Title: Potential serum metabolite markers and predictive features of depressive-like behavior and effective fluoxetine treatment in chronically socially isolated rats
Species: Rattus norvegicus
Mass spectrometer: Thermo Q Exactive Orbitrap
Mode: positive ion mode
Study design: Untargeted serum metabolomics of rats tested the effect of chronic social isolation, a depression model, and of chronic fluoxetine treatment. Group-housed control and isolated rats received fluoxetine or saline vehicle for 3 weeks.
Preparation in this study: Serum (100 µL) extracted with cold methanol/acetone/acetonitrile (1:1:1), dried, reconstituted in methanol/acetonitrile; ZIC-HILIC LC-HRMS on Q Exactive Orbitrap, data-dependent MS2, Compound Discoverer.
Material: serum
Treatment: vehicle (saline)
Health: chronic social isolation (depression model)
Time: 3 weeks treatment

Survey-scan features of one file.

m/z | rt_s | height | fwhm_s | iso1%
310.1273 | 567 | 3.4e5 | 26 | -
538.3481 | 567 | 2.8e5 | 13 | -
279.1329 | 567 | 2.5e5 | 19 | -
130.1588 | 567 | 2.0e5 | 39 | -
217.1540 | 567 | 1.5e5 | 16 | -
814.6838 | 567 | 1.5e5 | 29 | -
102.1275 | 567 | 1.5e5 | 35 | -
817.7034 | 567 | 1.3e5 | 32 | -
223.9876 | 567 | 9.9e4 | 32 | -
121.0838 | 567 | 9.3e4 | 32 | -
264.2677 | 567 | 8.6e4 | 32 | -
98.0598 | 567 | 7.0e4 | 32 | -
124.0996 | 570 | 1.3e6 | 10 | -
168.0649 | 570 | 1.0e6 | 16 | -
266.0738 | 570 | 9.4e5 | 13 | -
194.1171 | 570 | 1.3e5 | 32 | -
69.0446 | 570 | 1.2e5 | 22 | -
180.1014 | 570 | 1.2e5 | 19 | -
197.0002 | 570 | 8.4e4 | 19 | -
103.0387 | 573 | 1.3e6 | 13 | -
102.0911 | 573 | 1.1e6 | 13 | -
144.0649 | 573 | 4.6e5 | 19 | -
74.0598 | 573 | 3.9e5 | 32 | -
79.0289 | 573 | 3.8e5 | 279 | -
443.2595 | 573 | 2.8e5 | 13 | -
88.0503 | 573 | 2.0e5 | 19 | -
146.0807 | 573 | 1.7e5 | 32 | -
111.0199 | 573 | 9.3e4 | 16 | -
82.0415 | 573 | 8.3e4 | 32 | -
328.3201 | 573 | 6.5e4 | 26 | -
80.0492 | 576 | 8.9e5 | 13 | -
576.3276 | 576 | 8.1e5 | 13 | -
213.9821 | 576 | 6.8e5 | 13 | -
172.9558 | 576 | 6.4e5 | 16 | -
73.0776 | 576 | 4.6e5 | 9 | -
600.3273 | 576 | 2.3e5 | 22 | -
215.9792 | 576 | 2.3e5 | 19 | -
142.0858 | 576 | 1.6e5 | 26 | -
79.0414 | 576 | 1.4e5 | 22 | -
76.0391 | 576 | 5.1e4 | 29 | -
180.0861 | 579 | 1.6e6 | 19 | -
378.1590 | 579 | 1.3e6 | 16 | 14
76.0755 | 579 | 9.0e5 | 16 | -
592.3227 | 579 | 7.9e5 | 13 | -
64.0158 | 579 | 6.9e5 | 32 | -
85.0281 | 579 | 5.4e5 | 16 | -
244.1169 | 579 | 4.6e5 | 9 | -
145.0490 | 579 | 4.5e5 | 22 | -
219.1332 | 579 | 4.2e5 | 16 | -
105.0420 | 579 | 4.2e5 | 48 | -
758.5655 | 579 | 3.8e5 | 29 | 49
357.1053 | 579 | 3.8e5 | 16 | -
114.0910 | 579 | 3.4e5 | 22 | -
810.5969 | 579 | 3.2e5 | 29 | 59
359.1024 | 579 | 3.1e5 | 16 | -
782.5646 | 579 | 2.8e5 | 16 | 50
127.0385 | 579 | 2.7e5 | 22 | -
552.3276 | 579 | 2.4e5 | 13 | -
230.1379 | 579 | 2.2e5 | 19 | -
258.1324 | 579 | 2.2e5 | 22 | -
786.5960 | 579 | 2.1e5 | 29 | -
66.0338 | 579 | 1.7e5 | 216 | -
84.0660 | 579 | 1.5e5 | 42 | -
61.0285 | 579 | 1.4e5 | 134 | -
163.0595 | 579 | 1.3e5 | 26 | -
806.5653 | 579 | 9.5e4 | 26 | -
126.0544 | 579 | 7.2e4 | 23 | -
67.0290 | 579 | 6.9e4 | 32 | -
60.0556 | 583 | 8.1e5 | 13 | -
104.0702 | 583 | 7.4e5 | 13 | -
112.1117 | 583 | 3.6e5 | 10 | -
203.0519 | 583 | 3.2e5 | 22 | -
97.0281 | 583 | 1.9e5 | 19 | -
120.0652 | 583 | 1.4e5 | 29 | -
158.1057 | 586 | 8.5e5 | 13 | -
98.0956 | 586 | 5.6e5 | 13 | -
140.1066 | 586 | 3.5e5 | 13 | -
122.0267 | 586 | 1.4e5 | 13 | -
61.0397 | 589 | 1.7e6 | 32 | -
247.1281 | 589 | 1.1e6 | 16 | 11
245.1600 | 589 | 4.7e5 | 13 | -
136.0754 | 592 | 7.4e5 | 10 | -
367.1484 | 592 | 2.2e5 | 51 | -
79.0056 | 592 | 1.7e5 | 16 | -
339.0470 | 592 | 1.5e5 | 16 | -
64.0158 | 596 | 5.9e5 | 16 | -
446.0521 | 596 | 5.8e5 | 19 | -
873.0722 | 596 | 5.3e5 | 13 | 66
555.0538 | 596 | 5.2e5 | 13 | 57
821.0654 | 596 | 2.8e5 | 10 | -
79.2282 | 596 | 2.6e5 | 16 | -
817.0736 | 596 | 1.8e5 | 13 | -
260.1598 | 596 | 1.8e5 | 19 | -
819.0698 | 596 | 1.8e5 | 19 | -
79.4502 | 596 | 1.7e5 | 19 | -
83.0681 | 596 | 1.5e5 | 29 | -
603.0617 | 596 | 1.4e5 | 16 | -
312.5465 | 596 | 1.4e5 | 10 | -
340.0461 | 599 | 1.6e6 | 19 | -
707.0732 | 599 | 1.2e6 | 19 | -
